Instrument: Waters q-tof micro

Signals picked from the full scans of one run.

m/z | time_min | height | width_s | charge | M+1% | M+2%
663.453 | 5.21 | 1.2e4 | 8 | 1 | 48 | -
836.598 | 5.21 | 5.7e3 | 1 | - | - | -
846.603 | 5.21 | 5.3e3 | 3 | 1 | 62 | -
365.264 | 5.21 | 1.4e3 | 3 | - | - | -
567.498 | 5.22 | 4.5e3 | 3 | 1 | 35 | -
1155.972 | 5.22 | 2.7e3 | 2 | 1 | 86 | 26
861.604 | 5.22 | 2.4e3 | 2 | - | - | -
874.625 | 5.22 | 1.4e3 | 4 | 1 | 63 | -
576.506 | 5.22 | 4.4e3 | 3 | 1 | 31 | -
755.536 | 5.22 | 3.4e3 | 1 | - | - | -
633.473 | 5.22 | 2.5e3 | 2 | - | - | -
708.504 | 5.22 | 2.1e3 | 2 | - | - | -
594.523 | 5.22 | 2.1e3 | 2 | - | - | -
785.581 | 5.22 | 7.8e3 | 4 | - | - | -
524.538 | 5.22 | 6.0e3 | 2 | - | - | -
826.558 | 5.22 | 2.1e3 | 1 | - | - | -
1181.992 | 5.22 | 1.5e3 | 2 | - | - | -
524.543 | 5.23 | 6.2e3 | 2 | 1 | 31 | -
750.541 | 5.23 | 4.3e3 | 5 | - | - | -
638.572 | 5.23 | 1.8e3 | 2 | - | - | -
575.506 | 5.23 | 1.2e4 | 3 | - | - | -
823.630 | 5.23 | 7.5e3 | 1 | - | - | -
149.023 | 5.23 | 2.6e3 | 7 | - | - | -
806.604 | 5.23 | 1.8e3 | 2 | - | - | -
721.506 | 5.23 | 1.7e3 | 3 | - | - | -
803.573 | 5.23 | 1.6e3 | 2 | - | - | -
848.649 | 5.24 | 9.4e3 | 3 | 1 | 55 | 23
757.583 | 5.24 | 2.2e3 | 2 | - | - | -
665.470 | 5.24 | 1.8e3 | 2 | - | - | -
819.611 | 5.24 | 1.7e3 | 2 | - | - | -
870.639 | 5.24 | 1.5e3 | 2 | - | - | -
726.535 | 5.24 | 4.1e3 | 6 | 1 | 33 | -
787.592 | 5.24 | 2.2e3 | 2 | - | - | -
783.611 | 5.24 | 1.7e3 | 1 | - | - | -
879.585 | 5.24 | 3.5e3 | 2 | - | - | -
821.628 | 5.24 | 3.3e3 | 2 | - | - | -
904.600 | 5.24 | 2.8e3 | 2 | 1 | 56 | -
819.595 | 5.24 | 2.6e3 | 2 | - | - | -
102.128 | 5.24 | 1.7e3 | 5 | - | - | -
802.621 | 5.24 | 1.4e3 | 1 | - | - | -
730.569 | 5.25 | 7.3e3 | 9 | - | - | -
886.630 | 5.25 | 4.3e3 | 2 | 1 | 50 | 17
802.575 | 5.25 | 4.2e3 | 2 | - | - | -
853.637 | 5.25 | 2.8e3 | 1 | - | - | -
853.584 | 5.25 | 2.7e3 | 4 | 1 | 55 | 19
844.613 | 5.25 | 2.4e3 | 2 | - | - | -
338.343 | 5.25 | 1.8e3 | 6 | - | - | -
727.548 | 5.25 | 1.7e3 | 2 | - | - | -
740.569 | 5.25 | 1.5e3 | 2 | - | - | -
824.645 | 5.25 | 7.7e3 | 4 | - | - | -
761.629 | 5.25 | 5.7e3 | 3 | - | - | -
761.582 | 5.25 | 4.4e3 | 1 | - | - | -
807.625 | 5.25 | 2.5e3 | 3 | - | - | -
895.575 | 5.25 | 1.9e3 | 2 | 1 | 47 | -
872.686 | 5.25 | 1.6e3 | 4 | - | - | -
814.548 | 5.25 | 1.5e3 | 6 | - | - | -
776.555 | 5.25 | 5.9e3 | 2 | 1 | 43 | -
613.554 | 5.25 | 2.0e3 | 4 | 1 | 38 | -
878.586 | 5.26 | 8.4e3 | 3 | 1 | 55 | 18
852.585 | 5.26 | 6.4e3 | 4 | - | - | -
846.667 | 5.26 | 5.1e3 | 3 | 1 | 52 | -
731.576 | 5.26 | 3.4e3 | 4 | - | - | -
840.573 | 5.26 | 2.8e3 | 2 | 1 | 49 | 55
779.586 | 5.26 | 2.1e3 | 4 | - | - | -
821.585 | 5.26 | 2.5e3 | 2 | - | - | -
804.585 | 5.26 | 1.6e3 | 2 | - | - | -
811.100 | 5.26 | 1.5e3 | 3 | - | - | -
605.549 | 5.26 | 1.4e3 | 6 | - | - | -
678.544 | 5.26 | 7.9e3 | 3 | - | - | -
808.622 | 5.26 | 3.5e3 | 1 | 1 | 29 | -
563.542 | 5.26 | 2.2e3 | 3 | - | - | -
867.655 | 5.26 | 1.4e3 | 3 | - | - | -
782.576 | 5.27 | 3.5e3 | 1 | - | - | -
823.630 | 5.27 | 1.1e4 | 2 | - | - | -
679.549 | 5.27 | 3.7e3 | 2 | - | - | -
848.626 | 5.27 | 2.5e3 | 2 | - | - | -
840.560 | 5.27 | 2.4e3 | 4 | 1 | 80 | 41
834.538 | 5.27 | 2.1e3 | 2 | 1 | 40 | -
655.567 | 5.28 | 1.2e4 | 2 | 1 | 46 | 15
799.593 | 5.28 | 8.2e3 | 2 | - | - | -
916.675 | 5.28 | 1.9e3 | 3 | 1 | 64 | -
789.438 | 5.28 | 1.9e3 | 3 | 3 | 80 | -
787.662 | 5.28 | 6.7e3 | 2 | - | - | -
789.885 | 5.28 | 1.8e3 | 2 | - | - | -
827.645 | 5.29 | 5.2e3 | 2 | 1 | 23 | -
788.532 | 5.29 | 3.6e3 | 3 | - | - | -
813.605 | 5.29 | 2.6e3 | 2 | - | - | -
828.572 | 5.29 | 1.7e3 | 2 | - | - | -
637.558 | 5.29 | 1.6e3 | 3 | - | - | -
793.634 | 5.29 | 1.6e3 | 2 | - | - | -
744.555 | 5.29 | 1.5e3 | 3 | - | - | -
778.589 | 5.29 | 1.5e3 | 1 | - | - | -
789.239 | 5.29 | 1.4e3 | 3 | - | - | -
841.578 | 5.29 | 1.4e3 | 1 | - | - | -
804.593 | 5.29 | 4.1e3 | 2 | 1 | 45 | -
733.600 | 5.29 | 1.9e3 | 2 | - | - | -
787.585 | 5.29 | 2.4e3 | 3 | - | - | -
788.447 | 5.30 | 2.1e3 | 3 | - | - | -
781.582 | 5.30 | 1.7e3 | 1 | - | - | -
766.604 | 5.30 | 1.1e4 | 2 | - | - | -
759.608 | 5.30 | 3.3e3 | 2 | - | - | -
554.551 | 5.30 | 3.0e3 | 3 | 1 | 39 | -
337.275 | 5.30 | 2.8e3 | 3 | 1 | 26 | -
763.423 | 5.30 | 1.5e3 | 2 | - | - | -
763.116 | 5.30 | 3.4e3 | 1 | - | - | -
763.262 | 5.30 | 2.5e3 | 2 | - | - | -
1178.391 | 5.30 | 2.1e3 | 3 | 2 | 135 | -
763.857 | 5.30 | 1.6e3 | 2 | - | - | -
798.092 | 5.30 | 1.5e3 | 4 | - | - | -
800.557 | 5.31 | 5.3e3 | 7 | 1 | 61 | -
773.616 | 5.31 | 4.0e3 | 3 | - | - | -
1192.900 | 5.31 | 2.7e3 | 3 | - | - | -
804.585 | 5.31 | 2.4e3 | 2 | - | - | -
853.569 | 5.31 | 1.8e3 | 4 | - | - | -
820.654 | 5.31 | 1.7e3 | 3 | - | - | -
795.080 | 5.31 | 1.5e3 | 3 | - | - | -
1191.398 | 5.31 | 3.4e3 | 5 | 1 | 109 | -
763.412 | 5.31 | 1.8e3 | 2 | - | - | -
679.428 | 5.31 | 1.6e3 | 2 | - | - | -
767.623 | 5.31 | 1.4e3 | 2 | - | - | -
794.582 | 5.32 | 2.9e3 | 6 | 1 | 52 | -
834.667 | 5.32 | 2.1e3 | 2 | - | - | -
601.521 | 5.32 | 1.7e3 | 5 | 1 | 37 | -
788.236 | 5.32 | 1.6e3 | 2 | - | - | -
808.088 | 5.32 | 1.5e3 | 3 | - | - | -
789.446 | 5.32 | 3.3e3 | 3 | - | - | -
790.082 | 5.32 | 2.6e3 | 2 | - | - | -
385.273 | 5.32 | 1.9e3 | 3 | - | - | -
792.557 | 5.33 | 1.1e4 | 4 | 1 | 44 | -
629.551 | 5.33 | 6.5e3 | 3 | 1 | 42 | -
1191.898 | 5.33 | 4.9e3 | 5 | - | - | -
773.573 | 5.33 | 3.2e3 | 4 | - | - | -
790.456 | 5.33 | 3.2e3 | 2 | - | - | -
789.889 | 5.33 | 2.7e3 | 2 | - | - | -
788.345 | 5.33 | 1.7e3 | 1 | - | - | -
789.937 | 5.33 | 1.7e3 | 3 | - | - | -
848.633 | 5.33 | 2.2e3 | 2 | 1 | 47 | -
788.400 | 5.33 | 2.0e3 | 2 | - | - | -
801.637 | 5.33 | 1.6e3 | 1 | - | - | -
788.320 | 5.33 | 1.4e3 | 4 | - | - | -
758.568 | 5.34 | 3.3e3 | 2 | - | - | -
811.099 | 5.34 | 2.8e3 | 4 | - | - | -
846.649 | 5.35 | 1.2e4 | 1 | - | - | -
847.636 | 5.35 | 3.6e3 | 2 | - | - | -
847.678 | 5.35 | 3.4e3 | 1 | - | - | -
768.574 | 5.35 | 2.2e3 | 2 | - | - | -
850.662 | 5.35 | 2.7e3 | 2 | - | - | -
895.574 | 5.35 | 1.5e3 | 5 | - | - | -
878.590 | 5.35 | 1.1e4 | 5 | - | - | -
768.585 | 5.37 | 3.1e3 | 2 | - | - | -
758.601 | 5.37 | 2.3e3 | 2 | - | - | -
829.580 | 5.37 | 1.5e3 | 6 | - | - | -
807.631 | 5.37 | 6.8e3 | 3 | 1 | 56 | -
758.577 | 5.37 | 4.1e3 | 5 | - | - | -
818.650 | 5.37 | 2.6e3 | 2 | - | - | -
801.554 | 5.37 | 2.0e3 | 3 | - | - | -
846.636 | 5.38 | 8.2e3 | 1 | - | - | -
833.652 | 5.38 | 7.2e3 | 6 | - | - | -
696.650 | 5.38 | 4.1e3 | 2 | - | - | -
852.587 | 5.38 | 9.3e3 | 4 | 1 | 53 | 22
844.613 | 5.38 | 6.4e3 | 2 | 1 | 55 | -
757.591 | 5.38 | 5.7e3 | 5 | - | - | -
916.682 | 5.38 | 3.0e3 | 2 | 1 | 56 | -
566.548 | 5.38 | 1.8e3 | 1 | - | - | -
548.541 | 5.38 | 6.8e3 | 2 | 1 | 43 | -
879.595 | 5.38 | 5.7e3 | 5 | 1 | 33 | -
839.631 | 5.38 | 3.0e3 | 2 | - | - | -
588.535 | 5.38 | 2.9e3 | 2 | - | - | -
860.609 | 5.38 | 1.5e3 | 1 | - | - | -
862.629 | 5.39 | 1.1e4 | 4 | - | - | -
904.604 | 5.39 | 4.8e3 | 3 | 1 | 53 | -
874.657 | 5.39 | 3.2e3 | 2 | 1 | 77 | -
102.128 | 5.39 | 1.9e3 | 4 | - | - | -
844.622 | 5.39 | 4.0e3 | 2 | - | - | -
338.344 | 5.39 | 1.8e3 | 5 | 1 | 38 | -
752.559 | 5.39 | 1.7e3 | 2 | - | - | -
792.572 | 5.39 | 2.6e3 | 1 | - | - | -
818.665 | 5.39 | 2.0e3 | 1 | - | - | -
930.620 | 5.39 | 1.9e3 | 3 | 1 | 48 | -
787.595 | 5.39 | 1.4e3 | 2 | - | - | -
834.654 | 5.40 | 4.5e3 | 5 | 1 | 30 | -
731.586 | 5.40 | 1.5e3 | 2 | - | - | -
863.633 | 5.40 | 6.5e3 | 4 | 1 | 25 | -
149.024 | 5.40 | 2.9e3 | 4 | - | - | -
828.595 | 5.40 | 2.5e3 | 1 | - | - | -
802.569 | 5.40 | 2.3e3 | 3 | - | - | -
708.510 | 5.40 | 2.2e3 | 3 | 1 | 43 | -
874.633 | 5.40 | 1.7e3 | 2 | 1 | 89 | -
683.501 | 5.40 | 1.7e3 | 2 | - | - | -
615.495 | 5.40 | 1.7e3 | 4 | - | - | -
898.695 | 5.40 | 1.4e3 | 1 | 1 | 61 | -
803.562 | 5.40 | 1.4e3 | 2 | - | - | -
782.602 | 5.40 | 9.9e3 | 5 | 1 | 39 | -
641.514 | 5.40 | 5.1e3 | 2 | 1 | 43 | 12
844.593 | 5.40 | 4.6e3 | 2 | - | - | -
657.484 | 5.40 | 3.9e3 | 2 | - | - | -
806.593 | 5.40 | 2.2e3 | 2 | - | - | -
875.650 | 5.40 | 1.9e3 | 2 | - | - | -
814.547 | 5.40 | 1.6e3 | 1 | - | - | -
794.571 | 5.41 | 7.8e3 | 3 | 1 | 39 | -
824.599 | 5.41 | 5.0e3 | 2 | - | - | -
551.375 | 5.41 | 3.8e3 | 4 | 2 | 67 | -
888.646 | 5.41 | 3.5e3 | 2 | 1 | 55 | -
870.632 | 5.41 | 3.2e3 | 1 | 1 | 56 | 26
853.655 | 5.41 | 3.0e3 | 3 | 1 | 38 | -
667.525 | 5.41 | 2.9e3 | 1 | 1 | 31 | -
890.662 | 5.41 | 2.8e3 | 4 | - | - | -
806.606 | 5.41 | 2.8e3 | 2 | - | - | -
792.586 | 5.41 | 2.7e3 | 2 | 1 | 61 | -
812.530 | 5.41 | 1.5e3 | 4 | 1 | 41 | -
636.557 | 5.41 | 8.4e3 | 3 | 1 | 42 | -
792.538 | 5.41 | 1.9e3 | 2 | - | - | -
838.559 | 5.41 | 1.6e3 | 4 | - | - | -
619.534 | 5.41 | 2.8e3 | 3 | 1 | 46 | -
627.534 | 5.41 | 2.8e3 | 2 | 1 | 45 | -
776.551 | 5.42 | 6.4e3 | 3 | 1 | 61 | -
662.573 | 5.42 | 4.9e3 | 2 | 1 | 49 | 21
818.579 | 5.42 | 3.1e3 | 1 | 1 | 38 | -
766.573 | 5.42 | 3.5e3 | 2 | 1 | 58 | -
664.453 | 5.42 | 2.9e3 | 2 | 1 | 45 | -
765.526 | 5.42 | 2.6e3 | 5 | - | - | -
645.550 | 5.42 | 2.2e3 | 2 | 1 | 32 | -
364.260 | 5.42 | 2.1e3 | 2 | - | - | -
514.330 | 5.42 | 1.6e3 | 2 | - | - | -
631.568 | 5.43 | 3.6e3 | 3 | 1 | 53 | -
805.645 | 5.43 | 1.5e3 | 3 | 1 | 68 | -
786.639 | 5.43 | 1.2e4 | 4 | - | - | -
838.692 | 5.43 | 2.7e3 | 4 | - | - | -
785.585 | 5.43 | 8.9e3 | 7 | - | - | -
764.521 | 5.43 | 5.3e3 | 4 | - | - | -
787.643 | 5.44 | 5.2e3 | 3 | - | - | -
837.687 | 5.44 | 4.8e3 | 4 | - | - | -
84.970 | 5.44 | 1.5e3 | 1 | - | - | -
758.510 | 5.44 | 7.3e3 | 4 | 1 | 54 | -
720.987 | 5.44 | 6.0e3 | 2 | - | - | -
90.026 | 5.44 | 1.5e3 | 2 | - | - | -
90.161 | 5.45 | 2.3e3 | 2 | - | - | -
90.172 | 5.45 | 1.7e3 | 2 | - | - | -
90.216 | 5.45 | 1.6e3 | 2 | - | - | -
90.376 | 5.45 | 1.5e3 | 2 | - | - | -
745.551 | 5.45 | 1.9e3 | 3 | - | - | -
753.043 | 5.45 | 1.6e3 | 3 | 2 | 60 | -
89.976 | 5.45 | 1.6e3 | 2 | - | - | -
90.228 | 5.45 | 1.3e3 | 2 | - | - | -
90.222 | 5.45 | 1.6e3 | 1 | - | - | -
90.270 | 5.45 | 1.4e3 | 1 | - | - | -
90.368 | 5.45 | 1.4e3 | 2 | - | - | -
827.673 | 5.46 | 2.8e3 | 2 | - | - | -
90.186 | 5.46 | 2.0e3 | 1 | - | - | -
90.212 | 5.46 | 1.9e3 | 2 | - | - | -
801.621 | 5.46 | 1.9e3 | 2 | - | - | -
799.674 | 5.46 | 1.7e3 | 1 | - | - | -
95.498 | 5.46 | 1.4e3 | 2 | - | - | -
752.541 | 5.46 | 1.9e3 | 2 | 1 | 50 | -
90.201 | 5.46 | 1.7e3 | 2 | - | - | -
717.562 | 5.46 | 2.9e3 | 5 | 1 | 47 | -
746.823 | 5.46 | 2.0e3 | 2 | - | - | -
95.520 | 5.46 | 1.8e3 | 2 | - | - | -
95.487 | 5.46 | 1.6e3 | 1 | - | - | -
791.655 | 5.46 | 1.4e3 | 2 | - | - | -
808.664 | 5.47 | 3.1e3 | 1 | - | - | -
95.468 | 5.47 | 1.4e3 | 2 | - | - | -
784.525 | 5.47 | 6.3e3 | 3 | 1 | 49 | 15
95.260 | 5.47 | 1.4e3 | 2 | - | - | -
716.560 | 5.48 | 5.2e3 | 6 | - | - | -
791.547 | 5.48 | 3.6e3 | 2 | - | - | -
563.498 | 5.48 | 1.6e3 | 3 | 1 | 50 | -
771.561 | 5.48 | 1.6e3 | 4 | - | - | -
299.258 | 5.48 | 1.6e3 | 1 | - | - | -
791.617 | 5.48 | 1.4e3 | 3 | - | - | -
598.542 | 5.48 | 3.4e3 | 3 | - | - | -
325.277 | 5.48 | 2.4e3 | 2 | - | - | -
531.476 | 5.48 | 2.3e3 | 2 | 1 | 44 | -
801.610 | 5.48 | 1.4e3 | 2 | - | - | -
734.582 | 5.49 | 3.4e3 | 3 | - | - | -
864.656 | 5.49 | 2.6e3 | 3 | - | - | -
834.657 | 5.49 | 1.5e3 | 2 | - | - | -
794.566 | 5.49 | 3.2e3 | 2 | 1 | 78 | -
864.647 | 5.49 | 2.5e3 | 2 | 1 | 52 | -
339.290 | 5.49 | 2.1e3 | 3 | 1 | 27 | -
834.645 | 5.49 | 1.6e3 | 2 | - | - | -
774.586 | 5.49 | 4.4e3 | 1 | - | - | -
831.656 | 5.49 | 3.0e3 | 1 | - | - | -
603.493 | 5.49 | 2.8e3 | 2 | - | - | -
624.557 | 5.49 | 2.7e3 | 3 | - | - | -
847.628 | 5.49 | 2.4e3 | 3 | - | - | -
810.668 | 5.49 | 2.2e3 | 2 | - | - | -
325.272 | 5.49 | 1.8e3 | 2 | - | - | -
790.548 | 5.50 | 8.4e3 | 4 | 1 | 49 | -
809.651 | 5.50 | 5.3e3 | 2 | - | - | -
878.663 | 5.50 | 2.3e3 | 2 | 1 | 59 | -
738.626 | 5.50 | 2.1e3 | 2 | 1 | 54 | -
808.640 | 5.50 | 6.2e3 | 2 | - | - | -
778.607 | 5.50 | 5.8e3 | 1 | 1 | 47 | -
686.572 | 5.50 | 5.6e3 | 3 | 1 | 38 | -
691.530 | 5.50 | 4.2e3 | 2 | - | - | -
707.498 | 5.50 | 2.3e3 | 2 | - | - | -
838.654 | 5.50 | 2.2e3 | 1 | - | - | -
718.567 | 5.50 | 2.2e3 | 4 | - | - | -
826.568 | 5.50 | 1.9e3 | 3 | 1 | 80 | 34
807.627 | 5.50 | 7.2e3 | 2 | - | - | -
820.615 | 5.50 | 7.1e3 | 3 | - | - | -
846.633 | 5.50 | 4.3e3 | 5 | - | - | -
387.291 | 5.50 | 2.9e3 | 2 | 1 | 29 | -
836.665 | 5.51 | 2.9e3 | 1 | - | - | -
629.512 | 5.51 | 1.9e3 | 3 | - | - | -
870.627 | 5.51 | 1.8e3 | 3 | 1 | 53 | -
805.637 | 5.51 | 7.1e3 | 4 | - | - | -
844.615 | 5.51 | 3.9e3 | 2 | 1 | 45 | -
668.537 | 5.51 | 2.3e3 | 3 | - | - | -
779.590 | 5.51 | 1.8e3 | 3 | - | - | -
795.605 | 5.51 | 5.2e3 | 1 | - | - | -
796.597 | 5.51 | 4.0e3 | 3 | 1 | 48 | -
811.585 | 5.51 | 2.1e3 | 2 | - | - | -
838.689 | 5.51 | 1.5e3 | 2 | - | - | -
850.637 | 5.52 | 1.0e4 | 2 | - | - | -
836.647 | 5.52 | 5.2e3 | 2 | - | - | -
840.572 | 5.52 | 3.1e3 | 6 | 1 | 64 | -
551.375 | 5.52 | 2.3e3 | 2 | - | - | -
853.680 | 5.52 | 2.2e3 | 2 | - | - | -
818.548 | 5.52 | 1.9e3 | 3 | - | - | -
389.306 | 5.52 | 1.5e3 | 1 | - | - | -
810.599 | 5.52 | 8.6e3 | 6 | - | - | -
814.623 | 5.52 | 6.2e3 | 2 | - | - | -
667.528 | 5.52 | 6.1e3 | 3 | 1 | 44 | 15
835.665 | 5.52 | 5.8e3 | 3 | - | - | -
683.500 | 5.52 | 4.5e3 | 5 | 1 | 46 | -
361.273 | 5.52 | 2.4e3 | 3 | 1 | 28 | -
834.640 | 5.52 | 2.3e3 | 2 | - | - | -
392.292 | 5.52 | 1.9e3 | 2 | - | - | -
824.544 | 5.52 | 1.6e3 | 2 | - | - | -
512.315 | 5.52 | 1.5e3 | 3 | - | - | -
831.682 | 5.53 | 1.0e4 | 2 | 1 | 42 | -
662.572 | 5.53 | 7.6e3 | 3 | 1 | 43 | 14
688.589 | 5.53 | 4.1e3 | 3 | 1 | 54 | -
639.569 | 5.53 | 2.4e3 | 3 | 1 | 62 | -
671.563 | 5.53 | 1.4e3 | 3 | - | - | -
565.567 | 5.54 | 6.2e3 | 3 | 1 | 40 | 10
888.643 | 5.54 | 5.0e3 | 4 | - | - | -
693.544 | 5.54 | 3.2e3 | 4 | 1 | 36 | -
876.680 | 5.54 | 3.0e3 | 4 | 1 | 52 | -
892.596 | 5.54 | 2.8e3 | 6 | 1 | 59 | -
551.378 | 5.54 | 2.4e3 | 3 | - | - | -
784.654 | 5.54 | 1.7e3 | 3 | - | - | -
735.573 | 5.54 | 1.6e3 | 2 | 1 | 63 | -
839.650 | 5.54 | 1.6e3 | 3 | - | - | -
836.598 | 5.54 | 1.5e3 | 2 | - | - | -
587.545 | 5.54 | 1.5e3 | 2 | - | - | -
794.594 | 5.54 | 1.0e4 | 6 | - | - | -
778.624 | 5.54 | 8.7e3 | 3 | - | - | -
889.646 | 5.54 | 4.9e3 | 3 | 1 | 53 | 14
709.516 | 5.54 | 3.8e3 | 6 | 1 | 38 | -
878.606 | 5.55 | 5.3e3 | 3 | 1 | 56 | -
732.550 | 5.55 | 1.6e3 | 3 | - | - | -
898.689 | 5.55 | 1.6e3 | 2 | - | - | -
763.608 | 5.55 | 3.0e3 | 3 | 1 | 29 | -
930.622 | 5.55 | 2.7e3 | 3 | - | - | -
790.637 | 5.55 | 2.2e3 | 3 | - | - | -
837.621 | 5.55 | 4.6e3 | 4 | - | - | -
786.592 | 5.55 | 4.3e3 | 3 | - | - | -
814.571 | 5.55 | 3.1e3 | 2 | 1 | 38 | -
866.579 | 5.55 | 1.7e3 | 4 | - | - | -
779.628 | 5.55 | 1.7e3 | 1 | - | - | -
894.680 | 5.55 | 1.5e3 | 2 | - | - | -
834.665 | 5.55 | 1.5e3 | 1 | - | - | -
848.677 | 5.55 | 1.4e3 | 3 | - | - | -
825.618 | 5.56 | 1.1e4 | 2 | 1 | 25 | -
769.586 | 5.56 | 5.1e3 | 1 | - | - | -
606.526 | 5.56 | 4.0e3 | 2 | 1 | 33 | -
919.698 | 5.56 | 2.1e3 | 3 | - | - | -
636.557 | 5.56 | 1.6e3 | 4 | 1 | 49 | -
795.646 | 5.56 | 1.6e3 | 1 | - | - | -
816.552 | 5.56 | 1.4e3 | 2 | - | - | -
916.680 | 5.56 | 1.1e4 | 2 | 1 | 55 | -
854.666 | 5.56 | 6.2e3 | 6 | 1 | 56 | -
784.580 | 5.56 | 4.5e3 | 3 | - | - | -
787.672 | 5.56 | 4.3e3 | 3 | - | - | -
790.556 | 5.56 | 4.0e3 | 4 | - | - | -
569.568 | 5.56 | 3.7e3 | 2 | 1 | 31 | -
811.597 | 5.56 | 2.9e3 | 6 | - | - | -
836.665 | 5.56 | 2.6e3 | 4 | - | - | -
568.567 | 5.57 | 1.2e4 | 3 | 1 | 36 | 9
754.575 | 5.57 | 1.2e4 | 3 | 1 | 49 | -
590.549 | 5.57 | 6.1e3 | 2 | 1 | 44 | -
657.488 | 5.57 | 2.7e3 | 2 | 1 | 41 | -
860.685 | 5.57 | 1.5e3 | 2 | 1 | 57 | -
666.581 | 5.57 | 1.4e3 | 3 | - | - | -
641.515 | 5.57 | 2.5e3 | 2 | 1 | 35 | -
814.604 | 5.57 | 3.8e3 | 3 | - | - | -
938.659 | 5.57 | 2.1e3 | 2 | 1 | 43 | -
769.545 | 5.57 | 1.5e3 | 1 | - | - | -
605.566 | 5.57 | 1.4e3 | 2 | - | - | -
872.652 | 5.58 | 4.7e3 | 3 | 1 | 65 | -
708.510 | 5.58 | 3.5e3 | 6 | - | - | -
942.697 | 5.58 | 2.5e3 | 3 | 1 | 62 | -
785.583 | 5.58 | 1.8e3 | 3 | - | - | -
756.553 | 5.58 | 1.5e3 | 3 | - | - | -
914.654 | 5.58 | 2.3e3 | 5 | 1 | 60 | -
841.579 | 5.58 | 1.8e3 | 2 | - | - | -
860.660 | 5.58 | 1.7e3 | 1 | - | - | -
